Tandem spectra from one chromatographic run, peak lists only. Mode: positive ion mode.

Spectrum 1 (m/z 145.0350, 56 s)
60.9871 / 15, 62.9297 / 7, 75.0266 / 8, 78.9976 / 16, 93.0370 / 12, 97.0080 / 30, 99.0036 / 5, 121.9664 / 8, 122.0194 / 100

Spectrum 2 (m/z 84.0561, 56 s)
56.0501 / 37, 84.0561 / 100

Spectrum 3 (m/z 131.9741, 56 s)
60.9871 / 12, 61.0113 / 20, 72.9377 / 4, 78.9976 / 18, 80.9932 / 4, 90.9036 / 7, 97.0080 / 39, 99.0037 / 66, 122.0194 / 100

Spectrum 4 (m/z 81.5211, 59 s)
51.5425 / 5, 56.9654 / 100, 63.2045 / 6, 67.5105 / 45, 76.6268 / 6, 77.4880 / 6

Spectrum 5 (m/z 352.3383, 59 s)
59.0318 / 42, 61.0110 / 37, 73.0474 / 23, 75.0267 / 53, 77.0059 / 13, 77.0422 / 89, 79.0215 / 27, 91.0578 / 91, 93.0370 / 100, 105.0734 / 27

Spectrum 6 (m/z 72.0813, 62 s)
55.0185 / 1, 55.0549 / 31, 57.0580 / 12, 72.0814 / 100

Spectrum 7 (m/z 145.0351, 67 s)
60.9871 / 10, 62.9297 / 7, 75.0266 / 6, 78.9976 / 17, 84.9602 / 4, 93.0370 / 16, 97.0080 / 36, 121.9663 / 8, 122.0194 / 100

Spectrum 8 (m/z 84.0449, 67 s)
56.0501 / 20, 67.0549 / 1, 84.0449 / 100

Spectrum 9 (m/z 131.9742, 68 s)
60.9871 / 15, 61.0113 / 20, 72.9378 / 4, 78.9976 / 23, 80.9932 / 6, 90.9037 / 9, 97.0080 / 40, 99.0037 / 82, 122.0194 / 100

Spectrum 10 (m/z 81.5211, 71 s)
56.9655 / 100, 79.0547 / 12

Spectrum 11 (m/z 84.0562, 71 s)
56.0502 / 38, 84.0561 / 100

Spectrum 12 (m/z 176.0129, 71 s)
60.9872 / 6, 78.9976 / 33, 81.0011 / 6, 97.0080 / 100, 106.9922 / 38, 122.0193 / 7, 125.0027 / 95, 158.0029 / 25, 176.0133 / 17

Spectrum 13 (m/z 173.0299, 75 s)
60.9871 / 8, 80.9931 / 10, 90.9036 / 46, 97.0079 / 15, 99.0036 / 48, 122.0194 / 100, 131.9298 / 11, 132.0036 / 18, 149.9403 / 25, 150.0141 / 92

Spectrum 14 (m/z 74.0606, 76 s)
56.0501 / 36, 57.0342 / 10, 57.0706 / 2, 58.0658 / 2, 59.0736 / 2, 74.0606 / 100

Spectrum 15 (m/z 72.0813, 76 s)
55.0185 / 2, 55.0549 / 35, 57.0579 / 12, 72.0814 / 100

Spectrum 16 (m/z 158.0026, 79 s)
54.9476 / 22, 70.9424 / 27, 78.9976 / 30, 88.9529 / 11, 97.0080 / 100, 106.9922 / 29, 111.9687 / 44, 125.0027 / 83, 129.9790 / 19, 139.9632 / 4

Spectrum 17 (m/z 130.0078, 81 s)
60.9871 / 11, 78.9975 / 20, 88.9530 / 11, 97.0080 / 100, 107.0011 / 5, 120.0237 / 11

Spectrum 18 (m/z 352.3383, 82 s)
59.0318 / 45, 61.0110 / 34, 73.0474 / 23, 75.0266 / 42, 77.0423 / 100, 79.0215 / 35, 83.0861 / 14, 91.0578 / 74, 93.0370 / 94, 105.0734 / 16

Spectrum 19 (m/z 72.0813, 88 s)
55.0185 / 2, 55.0549 / 36, 57.0579 / 13, 72.0813 / 100

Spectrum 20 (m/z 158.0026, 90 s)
54.9475 / 21, 60.9871 / 4, 70.9424 / 28, 78.9976 / 30, 88.9528 / 11, 97.0080 / 100, 106.9922 / 29, 111.9686 / 54, 125.0026 / 86, 129.9790 / 24

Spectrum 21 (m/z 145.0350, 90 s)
60.9871 / 9, 62.9297 / 5, 75.0265 / 7, 78.9976 / 12, 93.0370 / 11, 97.0080 / 31, 121.9663 / 9, 122.0194 / 100

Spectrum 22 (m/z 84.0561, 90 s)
56.0501 / 34, 84.0561 / 100

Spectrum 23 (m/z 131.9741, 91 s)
60.9873 / 11, 61.0113 / 14, 72.9378 / 5, 78.9976 / 16, 80.9934 / 6, 90.9037 / 7, 97.0079 / 34, 99.0036 / 67, 122.0193 / 100

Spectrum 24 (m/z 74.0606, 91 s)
56.0501 / 36, 57.0342 / 8, 57.0705 / 3, 58.0658 / 3, 59.0736 / 2, 74.0606 / 100

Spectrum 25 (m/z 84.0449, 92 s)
56.0501 / 21, 67.0298 / 1, 67.0549 / 1, 84.0449 / 100

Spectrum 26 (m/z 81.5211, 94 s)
56.9654 / 100, 79.0548 / 12

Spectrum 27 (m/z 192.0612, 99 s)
68.9827 / 16, 82.0143 / 10, 84.9602 / 6, 86.9932 / 30, 100.0247 / 38, 105.0036 / 30, 110.0089 / 9, 118.0350 / 12, 128.0194 / 100, 146.0297 / 16

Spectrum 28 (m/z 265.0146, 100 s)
98.9781 / 5, 116.9885 / 14, 134.9989 / 43, 144.9832 / 11, 153.0094 / 13, 162.9937 / 50, 172.9780 / 8, 190.9886 / 41, 200.9729 / 26, 218.9835 / 100

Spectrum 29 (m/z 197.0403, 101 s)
68.9827 / 20, 82.0143 / 12, 86.9932 / 28, 100.0247 / 40, 105.0035 / 29, 110.0089 / 9, 118.0351 / 10, 128.0193 / 100, 146.0297 / 17

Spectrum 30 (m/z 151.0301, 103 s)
68.9827 / 37, 69.9835 / 100, 82.0143 / 19, 83.0151 / 64, 86.9932 / 18, 87.9940 / 51, 101.0255 / 44, 111.0096 / 36, 128.0193 / 17, 129.0199 / 77

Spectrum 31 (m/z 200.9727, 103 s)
56.9654 / 20, 84.9602 / 100, 102.9706 / 15, 116.9884 / 14, 134.9989 / 76, 144.9832 / 12, 153.0094 / 27, 162.9937 / 82, 190.9886 / 37, 200.9729 / 19

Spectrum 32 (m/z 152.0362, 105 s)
69.9835 / 4, 70.9803 / 98, 84.0118 / 65, 88.9907 / 74, 102.0222 / 63, 107.0011 / 22, 112.0065 / 39, 120.0326 / 5, 130.0169 / 100, 148.0273 / 6

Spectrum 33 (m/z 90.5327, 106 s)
56.9654 / 100, 70.0132 / 5, 79.0184 / 6

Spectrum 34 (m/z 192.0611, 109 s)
68.9828 / 26, 82.0143 / 20, 86.9932 / 34, 100.0247 / 38, 105.0036 / 21, 110.0090 / 16, 118.0351 / 6, 128.0194 / 100, 132.9027 / 8, 146.0297 / 12

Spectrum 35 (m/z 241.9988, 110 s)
98.9781 / 15, 116.9885 / 29, 126.9727 / 6, 134.9989 / 30, 144.9831 / 19, 162.9936 / 39, 172.9780 / 12, 190.9886 / 36, 200.9729 / 28, 218.9834 / 100

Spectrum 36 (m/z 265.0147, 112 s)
98.9781 / 19, 116.9885 / 25, 126.9727 / 10, 134.9989 / 19, 144.9832 / 19, 162.9937 / 30, 172.9780 / 12, 190.9886 / 34, 200.9729 / 30, 218.9835 / 100

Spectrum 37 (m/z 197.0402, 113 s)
68.9827 / 28, 82.0143 / 19, 86.9932 / 35, 100.0247 / 36, 105.0036 / 21, 110.0089 / 18, 118.0350 / 6, 128.0194 / 100, 146.0297 / 10

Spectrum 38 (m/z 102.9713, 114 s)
56.9655 / 16, 60.9583 / 100, 72.0096 / 8, 81.0149 / 26, 84.9602 / 9, 85.9635 / 7

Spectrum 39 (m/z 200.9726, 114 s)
56.9654 / 18, 84.9602 / 100, 102.9706 / 10, 116.9885 / 23, 134.9989 / 73, 144.9832 / 16, 153.0094 / 19, 162.9937 / 71, 190.9886 / 40, 200.9729 / 24

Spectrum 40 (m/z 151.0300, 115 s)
68.9828 / 36, 69.9836 / 100, 82.0143 / 22, 83.0151 / 72, 86.9932 / 27, 87.9940 / 69, 101.0255 / 55, 106.0044 / 21, 111.0097 / 39, 129.0199 / 96

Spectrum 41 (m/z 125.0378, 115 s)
56.9654 / 9, 60.9583 / 25, 81.0453 / 5, 84.0118 / 14, 88.9530 / 100, 88.9907 / 8, 102.0222 / 86, 106.9635 / 11, 107.0011 / 11, 120.0326 / 26

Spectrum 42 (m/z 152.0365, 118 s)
70.9803 / 100, 84.0119 / 62, 88.9907 / 68, 102.0223 / 53, 107.0011 / 22, 112.0065 / 38, 120.0326 / 6, 130.0169 / 98, 148.0272 / 6

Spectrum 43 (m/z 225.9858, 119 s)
56.9654 / 17, 84.9602 / 81, 118.9861 / 17, 136.9964 / 82, 155.0069 / 32, 162.0073 / 20, 164.9912 / 87, 192.9861 / 36, 202.9704 / 25, 220.9807 / 100

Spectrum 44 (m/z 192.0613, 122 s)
68.9828 / 16, 82.0143 / 11, 86.9931 / 32, 100.0247 / 42, 105.0035 / 36, 110.0089 / 11, 118.0350 / 12, 128.0193 / 100, 132.9027 / 6, 146.0296 / 15

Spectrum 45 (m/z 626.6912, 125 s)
122.9246 / 98, 206.8857 / 100, 290.8469 / 11

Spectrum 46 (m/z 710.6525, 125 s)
122.9246 / 90, 206.8857 / 100, 290.8468 / 21

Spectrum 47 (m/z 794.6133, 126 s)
122.9247 / 94, 206.8858 / 100, 290.8470 / 38

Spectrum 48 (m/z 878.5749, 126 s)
122.9247 / 97, 206.8857 / 100, 290.8470 / 55

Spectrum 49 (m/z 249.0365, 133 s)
101.0087 / 59, 119.0191 / 100, 129.0033 / 34, 131.0190 / 14, 142.0175 / 7, 143.0188 / 38, 147.0138 / 67, 161.0294 / 23, 189.0243 / 40, 221.0510 / 7

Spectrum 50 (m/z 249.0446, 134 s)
101.0087 / 61, 119.0191 / 100, 129.0033 / 40, 131.0190 / 21, 143.0188 / 45, 147.0137 / 70, 159.0138 / 10, 161.0294 / 25, 189.0242 / 52, 249.0455 / 25

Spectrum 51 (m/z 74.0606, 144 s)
56.0501 / 29, 57.0341 / 11, 57.0454 / 12, 74.0606 / 100

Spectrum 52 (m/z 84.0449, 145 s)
56.0501 / 23, 84.0449 / 100

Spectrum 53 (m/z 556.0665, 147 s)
97.0719 / 7, 112.8959 / 100, 139.9144 / 8, 149.0121 / 17, 165.9994 / 7, 217.1150 / 20, 293.0536 / 13, 311.0647 / 9, 397.3680 / 7, 455.1158 / 77

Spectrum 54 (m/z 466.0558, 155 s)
123.9407 / 8, 165.9928 / 6, 167.9185 / 5, 185.0422 / 24, 203.0525 / 36, 216.8861 / 20, 284.0816 / 5, 307.2513 / 5, 365.1049 / 100, 381.0784 / 8

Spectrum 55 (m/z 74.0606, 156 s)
55.0343 / 6, 55.3162 / 7, 55.8994 / 5, 56.0501 / 61, 57.0341 / 13, 57.5138 / 6, 60.6439 / 6, 61.3541 / 6, 62.7591 / 7, 74.0606 / 100

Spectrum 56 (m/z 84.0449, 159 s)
56.0501 / 21, 84.0449 / 100

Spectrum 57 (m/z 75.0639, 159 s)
55.2076 / 6, 57.0342 / 11, 57.0453 / 52, 57.0535 / 80, 58.0294 / 100, 66.8500 / 6, 72.9929 / 6, 75.0639 / 81

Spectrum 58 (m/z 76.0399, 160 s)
58.0294 / 33, 58.0658 / 25, 59.0498 / 21, 76.0399 / 100

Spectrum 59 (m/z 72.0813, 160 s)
55.0185 / 2, 55.0549 / 35, 57.0579 / 12, 72.0814 / 100

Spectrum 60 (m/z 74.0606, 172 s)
56.0502 / 100, 57.0341 / 30, 68.3713 / 4, 74.0606 / 93

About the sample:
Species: Arabidopsis thaliana
MS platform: Q Exactive
Preparation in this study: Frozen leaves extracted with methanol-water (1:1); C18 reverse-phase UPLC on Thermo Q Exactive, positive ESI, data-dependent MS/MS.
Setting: far-red enriched light
Material: leaves
Genotype: sulfotransferase 2a mutant
Extract: methanol-water (1:1)
Time: 6 h after wounding
Method: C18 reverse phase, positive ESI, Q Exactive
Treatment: wounding
Title: Athaliana WT mutant 0-6h positive mode
